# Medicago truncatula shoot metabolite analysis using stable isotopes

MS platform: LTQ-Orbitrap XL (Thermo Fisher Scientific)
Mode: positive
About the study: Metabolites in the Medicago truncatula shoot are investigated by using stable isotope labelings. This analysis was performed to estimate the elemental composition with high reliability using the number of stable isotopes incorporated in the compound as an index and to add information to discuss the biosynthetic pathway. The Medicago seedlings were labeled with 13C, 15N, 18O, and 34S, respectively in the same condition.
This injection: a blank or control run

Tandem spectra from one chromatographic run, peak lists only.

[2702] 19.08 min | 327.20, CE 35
peak_mz,intensity
133.10,1.000
177.06,0.341
221.10,0.193
239.23,0.190
309.20,0.190
283.28,0.142
281.15,0.042
251.06,0.038
284.24,0.034

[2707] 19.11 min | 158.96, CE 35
peak_mz,intensity
96.94,1.000
114.97,0.200
117.93,0.145
90.97,0.142
117.00,0.092
129.05,0.087
106.94,0.060
76.92,0.057
112.99,0.055
141.21,0.044
146.79,0.038
108.00,0.032

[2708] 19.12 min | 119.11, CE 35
peak_mz,intensity
69.04,1.000
98.45,0.972
107.35,0.870
109.96,0.839
90.97,0.589
59.87,0.334
118.90,0.191
108.02,0.166
100.99,0.141
60.92,0.070
87.92,0.056
86.96,0.051
110.77,0.048
89.38,0.046

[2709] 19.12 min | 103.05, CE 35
peak_mz,intensity
82.07,1.000
59.94,0.839
90.76,0.731
81.44,0.292

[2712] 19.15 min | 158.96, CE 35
peak_mz,intensity
96.90,1.000
114.95,0.186
91.00,0.120
117.91,0.112
128.99,0.102
116.93,0.096
77.00,0.060
138.19,0.058
107.00,0.058
146.93,0.056
112.90,0.052
141.03,0.035
131.12,0.035
114.07,0.032

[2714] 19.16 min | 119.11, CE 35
peak_mz,intensity
98.39,1.000
109.96,0.724
107.42,0.651
69.04,0.586
91.01,0.319
118.87,0.210
106.78,0.170
60.00,0.146
109.04,0.079
116.12,0.072
99.12,0.066
97.15,0.054
114.36,0.048
105.11,0.048

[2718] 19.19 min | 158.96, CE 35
peak_mz,intensity
96.89,1.000
114.98,0.222
117.98,0.143
90.98,0.128
117.02,0.111
128.94,0.091
106.92,0.064
77.04,0.062
138.20,0.055
147.11,0.050
141.08,0.046
112.91,0.041
131.06,0.033

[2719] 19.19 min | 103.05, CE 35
peak_mz,intensity
81.84,1.000
59.93,0.754
90.74,0.677
99.96,0.040

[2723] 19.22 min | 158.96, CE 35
peak_mz,intensity
116.96,1.000
106.94,0.528
97.00,0.375
137.58,0.118
114.94,0.066
90.96,0.065
117.98,0.057
146.33,0.054
141.11,0.044
116.17,0.041
147.34,0.034
128.97,0.030

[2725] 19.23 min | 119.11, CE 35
peak_mz,intensity
98.38,1.000
69.10,0.544
109.99,0.516
107.37,0.452
60.01,0.206
118.93,0.202
91.13,0.173
108.09,0.126
116.12,0.078
99.07,0.052
78.25,0.044
76.95,0.043
101.00,0.042
102.13,0.037

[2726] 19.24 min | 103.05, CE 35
peak_mz,intensity
81.80,1.000
59.92,0.830
90.70,0.687
99.28,0.032

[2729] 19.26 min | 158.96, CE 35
peak_mz,intensity
116.95,1.000
107.01,0.513
96.94,0.402
115.02,0.081
137.74,0.073
146.62,0.067
117.94,0.061
91.03,0.051
141.05,0.037
116.06,0.034
128.94,0.033

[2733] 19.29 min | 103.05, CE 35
peak_mz,intensity
81.85,1.000
59.93,0.765
90.72,0.751

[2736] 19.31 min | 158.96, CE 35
peak_mz,intensity
96.90,1.000
115.03,0.184
117.90,0.128
90.96,0.122
128.88,0.107
117.02,0.080
106.95,0.057
112.86,0.053
77.01,0.052
131.11,0.042
146.93,0.041
137.95,0.038
114.00,0.031
141.16,0.031

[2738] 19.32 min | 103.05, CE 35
peak_mz,intensity
81.86,1.000
59.97,0.861
90.77,0.640
82.57,0.030

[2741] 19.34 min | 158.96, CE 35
peak_mz,intensity
116.94,1.000
106.93,0.488
96.93,0.365
114.93,0.070
137.43,0.066
90.97,0.063
146.46,0.060
117.98,0.050
129.01,0.041
141.05,0.034
138.20,0.034
116.03,0.032

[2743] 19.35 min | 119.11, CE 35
peak_mz,intensity
98.30,1.000
109.92,0.829
107.27,0.688
68.99,0.667
91.04,0.453
59.90,0.226
116.20,0.148
118.92,0.140
96.76,0.090
99.00,0.083
101.03,0.081
87.13,0.055
108.19,0.048
92.30,0.046

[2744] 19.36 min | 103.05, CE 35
peak_mz,intensity
81.78,1.000
59.96,0.713
90.97,0.553
90.36,0.224

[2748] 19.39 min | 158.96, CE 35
peak_mz,intensity
96.93,1.000
114.90,0.195
90.91,0.152
117.92,0.149
116.97,0.087
128.98,0.086
138.08,0.062
113.00,0.058
76.99,0.051
106.99,0.051
140.88,0.043
146.81,0.030

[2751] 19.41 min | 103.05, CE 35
peak_mz,intensity
81.88,1.000
59.90,0.763
90.75,0.583

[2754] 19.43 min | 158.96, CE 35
peak_mz,intensity
96.97,1.000
114.89,0.197
91.01,0.139
117.97,0.133
116.99,0.097
128.95,0.082
76.98,0.062
112.94,0.059
107.04,0.059
146.94,0.052
141.05,0.052
137.91,0.049
131.10,0.039
138.52,0.036

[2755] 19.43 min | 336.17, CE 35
peak_mz,intensity
301.04,1.000
157.01,0.951
318.23,0.320
319.07,0.307
139.10,0.306
250.86,0.190
295.18,0.188
300.37,0.138
282.51,0.099
336.52,0.096
283.23,0.077
312.73,0.069
264.39,0.068
294.06,0.063

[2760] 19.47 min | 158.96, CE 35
peak_mz,intensity
96.92,1.000
114.93,0.240
117.98,0.155
90.90,0.143
116.94,0.100
129.00,0.098
77.01,0.059
106.97,0.059
112.91,0.055
137.96,0.047
141.04,0.044
131.03,0.036
81.05,0.032
114.09,0.031

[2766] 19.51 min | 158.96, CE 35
peak_mz,intensity
96.87,1.000
114.80,0.261
91.02,0.151
117.99,0.139
116.92,0.115
128.98,0.104
76.90,0.078
107.05,0.059
112.91,0.054
130.97,0.050
146.89,0.046
137.88,0.036
141.06,0.031

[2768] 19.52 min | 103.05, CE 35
peak_mz,intensity
81.83,1.000
90.82,0.627
59.95,0.551
99.73,0.037

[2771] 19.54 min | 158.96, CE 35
peak_mz,intensity
116.99,1.000
106.92,0.519
96.90,0.351
114.94,0.069
137.55,0.067
90.96,0.065
116.17,0.053
117.94,0.052
141.08,0.045
146.31,0.042
114.01,0.038
128.87,0.035
138.73,0.031

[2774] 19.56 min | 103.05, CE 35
peak_mz,intensity
81.83,1.000
59.88,0.715
90.72,0.655
91.50,0.047

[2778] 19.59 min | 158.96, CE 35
peak_mz,intensity
97.00,1.000
115.07,0.193
118.02,0.123
91.01,0.118
116.90,0.079
129.00,0.074
77.01,0.065
147.23,0.057
107.00,0.052
114.22,0.051
138.06,0.041
131.04,0.040
81.16,0.037
112.99,0.036

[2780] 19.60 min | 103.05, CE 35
peak_mz,intensity
81.84,1.000
59.93,0.677
90.77,0.586

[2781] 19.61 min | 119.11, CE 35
peak_mz,intensity
98.41,1.000
69.09,0.748
107.26,0.726
109.98,0.520
118.77,0.352
91.10,0.305
59.91,0.174
108.06,0.102
116.19,0.101
101.07,0.054
110.67,0.052
100.21,0.031
114.07,0.031

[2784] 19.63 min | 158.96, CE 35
peak_mz,intensity
96.87,1.000
114.93,0.229
90.92,0.136
118.01,0.131
128.91,0.112
116.98,0.098
76.99,0.070
106.95,0.052
146.83,0.043
137.92,0.042
131.03,0.036
112.89,0.036
100.90,0.033
141.12,0.031

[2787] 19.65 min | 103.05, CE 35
peak_mz,intensity
81.80,1.000
90.73,0.729
59.97,0.663

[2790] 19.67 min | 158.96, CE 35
peak_mz,intensity
96.97,1.000
115.03,0.161
118.00,0.113
91.02,0.100
128.96,0.095
116.88,0.072
77.00,0.056
138.41,0.052
106.95,0.052
147.25,0.048
114.30,0.047
113.00,0.044
131.03,0.039
141.03,0.031

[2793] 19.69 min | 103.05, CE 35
peak_mz,intensity
81.86,1.000
59.95,0.818
90.68,0.645

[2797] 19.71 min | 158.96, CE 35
peak_mz,intensity
96.93,1.000
114.94,0.191
117.92,0.140
91.04,0.119
116.91,0.090
128.98,0.086
76.99,0.074
107.01,0.054
113.04,0.039
140.96,0.038
130.99,0.035
101.02,0.031
114.13,0.030

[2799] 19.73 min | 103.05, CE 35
peak_mz,intensity
81.85,1.000
59.94,0.714
90.72,0.708

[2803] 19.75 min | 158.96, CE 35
peak_mz,intensity
96.91,1.000
114.90,0.176
90.92,0.145
117.94,0.135
129.01,0.109
116.91,0.093
114.17,0.066
107.00,0.066
138.20,0.062
76.89,0.061
113.02,0.051
141.03,0.047
146.79,0.035
81.12,0.033

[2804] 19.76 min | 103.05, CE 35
peak_mz,intensity
81.82,1.000
59.93,0.701
90.75,0.479

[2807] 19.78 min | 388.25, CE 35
peak_mz,intensity
371.25,1.000
372.30,0.101

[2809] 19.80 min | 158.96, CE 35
peak_mz,intensity
96.88,1.000
114.98,0.182
90.92,0.160
117.85,0.146
128.92,0.129
116.94,0.121
138.23,0.077
77.00,0.065
106.95,0.059
112.86,0.050
146.88,0.050
141.07,0.035
81.11,0.033
131.07,0.031

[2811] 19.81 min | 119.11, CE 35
peak_mz,intensity
98.43,1.000
110.03,0.857
107.47,0.634
69.06,0.585
91.09,0.465
118.96,0.390
59.97,0.250
106.80,0.194
101.02,0.119
96.91,0.082
99.70,0.082
90.42,0.079
116.14,0.063
75.71,0.058

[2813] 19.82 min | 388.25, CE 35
peak_mz,intensity
371.26,1.000
372.28,0.081

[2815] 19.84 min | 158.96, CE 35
peak_mz,intensity
97.00,1.000
115.02,0.178
90.92,0.140
117.85,0.123
128.94,0.087
116.90,0.082
77.00,0.068
137.99,0.067
147.05,0.061
112.96,0.055
107.01,0.048
131.02,0.036
141.13,0.035
114.10,0.035

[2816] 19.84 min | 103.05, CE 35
peak_mz,intensity
81.84,1.000
59.90,0.797
90.70,0.741
99.74,0.035
82.55,0.031

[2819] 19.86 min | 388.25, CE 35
peak_mz,intensity
371.29,1.000
372.33,0.096

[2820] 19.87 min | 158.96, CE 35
peak_mz,intensity
96.94,1.000
114.92,0.192
118.00,0.127
91.05,0.122
129.01,0.085
116.93,0.084
107.05,0.065
76.98,0.063
137.92,0.045
113.02,0.044
140.99,0.038
81.03,0.036
146.82,0.035

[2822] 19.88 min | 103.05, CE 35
peak_mz,intensity
81.81,1.000
90.68,0.713
60.02,0.608
82.47,0.034

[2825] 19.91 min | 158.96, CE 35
peak_mz,intensity
116.93,1.000
106.91,0.502
97.02,0.365
115.05,0.071
90.94,0.055
137.38,0.054
117.93,0.050
146.70,0.049
138.31,0.041
141.07,0.040
128.90,0.031

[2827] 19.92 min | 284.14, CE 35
peak_mz,intensity
212.21,1.000
148.07,0.641
266.15,0.261
195.32,0.105
267.23,0.090
269.17,0.052
241.19,0.040
242.21,0.032

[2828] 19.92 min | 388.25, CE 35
peak_mz,intensity
371.32,1.000
370.23,0.083
346.99,0.065

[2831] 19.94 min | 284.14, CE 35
peak_mz,intensity
212.22,1.000
148.07,0.525
266.21,0.254
267.13,0.211
265.22,0.172
134.15,0.140
213.19,0.133
195.22,0.089
211.29,0.074
149.15,0.063
243.04,0.057
239.23,0.049
242.09,0.043
241.19,0.040

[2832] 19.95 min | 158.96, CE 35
peak_mz,intensity
96.90,1.000
115.00,0.207
117.98,0.131
90.93,0.120
129.01,0.086
116.99,0.079
76.94,0.072
138.13,0.064
141.16,0.054
106.98,0.052
113.01,0.051
131.08,0.037
114.00,0.033
146.80,0.031

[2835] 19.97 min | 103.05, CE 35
peak_mz,intensity
81.82,1.000
59.95,0.914
90.69,0.631

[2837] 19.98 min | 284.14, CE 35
peak_mz,intensity
212.19,1.000
148.05,0.544
266.19,0.199
213.23,0.156
267.16,0.145
134.10,0.132
265.26,0.118
195.13,0.092
211.29,0.069
149.09,0.066
241.17,0.048
243.11,0.048
255.19,0.037
242.08,0.036

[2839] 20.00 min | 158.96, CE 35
peak_mz,intensity
96.91,1.000
114.97,0.182
90.96,0.112
117.99,0.107
128.91,0.088
116.96,0.079
76.90,0.073
138.23,0.060
106.96,0.049
140.87,0.044
146.82,0.039
112.88,0.039
130.99,0.033

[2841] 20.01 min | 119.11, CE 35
peak_mz,intensity
98.41,1.000
110.01,0.590
69.06,0.570
107.27,0.445
90.94,0.340
118.93,0.246
59.92,0.140
108.13,0.066
78.45,0.055
87.98,0.048
100.13,0.046
105.70,0.038
96.48,0.035
77.03,0.035

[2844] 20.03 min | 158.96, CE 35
peak_mz,intensity
96.91,1.000
114.96,0.194
117.94,0.104
91.05,0.098
116.94,0.085
128.95,0.077
138.20,0.072
76.94,0.067
147.17,0.060
106.94,0.055
112.98,0.040

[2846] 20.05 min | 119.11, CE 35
peak_mz,intensity
98.45,1.000
107.28,0.956
68.94,0.759
109.98,0.607
90.99,0.456
119.00,0.424
60.04,0.189
116.22,0.106
108.06,0.079
101.15,0.072
99.08,0.071
73.10,0.070
77.10,0.047
114.62,0.043

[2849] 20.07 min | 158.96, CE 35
peak_mz,intensity
116.96,1.000
106.93,0.478
96.99,0.456
114.95,0.089
137.58,0.085
117.96,0.064
146.33,0.054
90.99,0.047
147.36,0.034
141.03,0.032

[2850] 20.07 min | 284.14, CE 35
peak_mz,intensity
212.22,1.000
148.06,0.381
266.21,0.125
195.21,0.074
269.28,0.033

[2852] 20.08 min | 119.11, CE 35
peak_mz,intensity
98.35,1.000
69.02,0.634
110.05,0.619
107.29,0.602
91.01,0.312
118.98,0.271
60.06,0.171
108.01,0.148
87.08,0.106
99.12,0.074
104.28,0.059
96.95,0.043
88.04,0.040
115.04,0.035

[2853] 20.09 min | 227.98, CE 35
peak_mz,intensity
186.97,1.000
209.21,0.182
211.14,0.082
210.24,0.076
228.19,0.036

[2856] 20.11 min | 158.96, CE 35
peak_mz,intensity
96.90,1.000
114.97,0.190
117.92,0.133
91.01,0.120
129.00,0.106
116.97,0.080
77.00,0.072
106.95,0.063
146.82,0.061
138.02,0.048
141.16,0.036
81.07,0.032
114.24,0.031

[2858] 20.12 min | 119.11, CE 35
peak_mz,intensity
98.43,1.000
109.93,0.841
69.03,0.838
107.22,0.571
90.96,0.235
118.88,0.230
59.98,0.225
116.50,0.075
108.07,0.054
96.51,0.050
90.17,0.049
99.05,0.047
101.18,0.039
87.13,0.038

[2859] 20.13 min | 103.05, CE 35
peak_mz,intensity
81.84,1.000
60.01,0.865
90.71,0.697
99.66,0.034

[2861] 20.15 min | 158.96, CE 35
peak_mz,intensity
116.95,1.000
106.96,0.554
96.94,0.404
137.43,0.076
146.32,0.065
114.95,0.064
117.91,0.060
90.97,0.055
138.42,0.050
142.14,0.048
116.17,0.040
147.20,0.039
129.00,0.035
76.97,0.033

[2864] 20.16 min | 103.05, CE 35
peak_mz,intensity
81.83,1.000
90.74,0.609
59.94,0.600
99.62,0.055

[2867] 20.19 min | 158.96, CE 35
peak_mz,intensity
116.96,1.000
107.00,0.532
96.98,0.398
114.99,0.079
146.49,0.069
137.89,0.067
91.07,0.053
117.97,0.046
76.96,0.036
129.05,0.035
138.79,0.035
141.09,0.034
147.61,0.030

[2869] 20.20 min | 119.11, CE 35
peak_mz,intensity
98.41,1.000
107.31,0.697
109.98,0.613
69.00,0.503
90.98,0.329
119.02,0.193
59.97,0.183
97.22,0.155
99.24,0.130
96.24,0.083
116.04,0.068
108.08,0.055
77.41,0.039
102.82,0.032

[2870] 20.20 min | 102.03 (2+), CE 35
peak_mz,intensity
81.82,1.000
59.94,0.774
90.73,0.679
111.17,0.037
100.12,0.030

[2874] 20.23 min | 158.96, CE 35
peak_mz,intensity
96.90,1.000
114.96,0.196
90.98,0.185
118.00,0.141
128.91,0.107
77.03,0.097
116.96,0.089
106.92,0.072
113.00,0.066
138.21,0.051
146.88,0.039
130.99,0.038
149.56,0.034
81.06,0.033

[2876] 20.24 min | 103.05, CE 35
peak_mz,intensity
81.86,1.000
59.99,0.922
90.69,0.667
82.67,0.031

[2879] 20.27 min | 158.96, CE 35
peak_mz,intensity
116.98,1.000
106.96,0.526
96.96,0.359
137.70,0.080
114.94,0.063
146.59,0.063
91.01,0.059
118.04,0.053
116.14,0.047
141.02,0.039
114.07,0.034
138.76,0.033
128.87,0.032

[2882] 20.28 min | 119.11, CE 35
peak_mz,intensity
110.01,1.000
98.62,0.710
107.36,0.649
69.08,0.531
90.94,0.304
97.96,0.290
118.89,0.197
60.01,0.135
116.18,0.055
104.83,0.048
93.47,0.047
110.70,0.047
101.18,0.044
74.96,0.043

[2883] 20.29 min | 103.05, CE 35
peak_mz,intensity
81.86,1.000
59.99,0.846
90.74,0.721
99.79,0.037

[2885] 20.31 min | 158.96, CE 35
peak_mz,intensity
116.91,1.000
106.97,0.475
96.91,0.334
114.93,0.065
137.55,0.058
146.48,0.057
90.96,0.055
118.02,0.052
147.33,0.040
141.18,0.034
129.05,0.030

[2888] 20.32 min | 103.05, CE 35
peak_mz,intensity
81.81,1.000
59.95,0.797
90.69,0.649

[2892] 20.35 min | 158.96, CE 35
peak_mz,intensity
96.90,1.000
115.00,0.208
118.02,0.144
90.93,0.131
116.95,0.096
129.02,0.090
76.89,0.073
112.98,0.063
147.14,0.060
107.02,0.056
137.95,0.056
141.08,0.043
130.98,0.037
81.06,0.035

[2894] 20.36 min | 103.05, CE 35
peak_mz,intensity
81.78,1.000
59.94,0.843
90.76,0.723

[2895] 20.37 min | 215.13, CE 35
peak_mz,intensity
197.14,1.000
187.01,0.606
170.89,0.481
74.06,0.225
173.10,0.164
198.11,0.161
169.08,0.159
121.08,0.119
116.02,0.115
173.94,0.114
158.98,0.112
215.05,0.085
155.08,0.081
206.21,0.081

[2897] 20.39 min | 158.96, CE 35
peak_mz,intensity
116.93,1.000
106.92,0.503
96.91,0.324
115.00,0.061
146.36,0.061
137.70,0.060
91.03,0.054
117.92,0.048
141.05,0.034
147.35,0.033
76.91,0.031

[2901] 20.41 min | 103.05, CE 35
peak_mz,intensity
81.78,1.000
59.92,0.692
90.76,0.663

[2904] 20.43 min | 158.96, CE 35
peak_mz,intensity
96.93,1.000
114.98,0.203
118.02,0.145
91.01,0.143
128.95,0.100
116.98,0.096
76.96,0.092
113.00,0.050
131.07,0.049
137.94,0.049
141.02,0.048
146.91,0.045
81.09,0.043
106.94,0.042

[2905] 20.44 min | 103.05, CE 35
peak_mz,intensity
81.85,1.000
59.94,0.879
90.76,0.642
82.56,0.044

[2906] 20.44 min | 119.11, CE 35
peak_mz,intensity
98.38,1.000
109.98,0.635
69.01,0.543
118.87,0.415
107.46,0.345
90.96,0.322
59.88,0.212
116.29,0.145
106.76,0.135
105.08,0.101
113.25,0.072
99.23,0.066
101.11,0.064
75.04,0.043

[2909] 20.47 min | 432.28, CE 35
peak_mz,intensity
415.23,1.000
416.26,0.147

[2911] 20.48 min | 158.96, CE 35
peak_mz,intensity
96.95,1.000
115.01,0.174
90.90,0.132
117.98,0.119
128.99,0.091
116.96,0.084
77.00,0.078
106.96,0.055
113.04,0.053
140.96,0.049
146.84,0.047
137.98,0.039
131.09,0.038
114.15,0.033

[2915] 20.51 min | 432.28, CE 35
peak_mz,intensity
415.29,1.000
416.36,0.129

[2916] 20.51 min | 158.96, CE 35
peak_mz,intensity
96.88,1.000
114.88,0.191
117.97,0.086
129.06,0.071
90.91,0.055
76.97,0.041
116.97,0.041

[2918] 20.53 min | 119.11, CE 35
peak_mz,intensity
98.39,1.000
107.22,0.788
109.97,0.733
69.07,0.610
91.05,0.368
118.96,0.248
59.95,0.177
116.01,0.084
101.06,0.077
105.04,0.064
99.96,0.059
110.68,0.056
108.05,0.040
78.32,0.039

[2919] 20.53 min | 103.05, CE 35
peak_mz,intensity
81.81,1.000
60.01,0.756
90.72,0.614
99.78,0.036
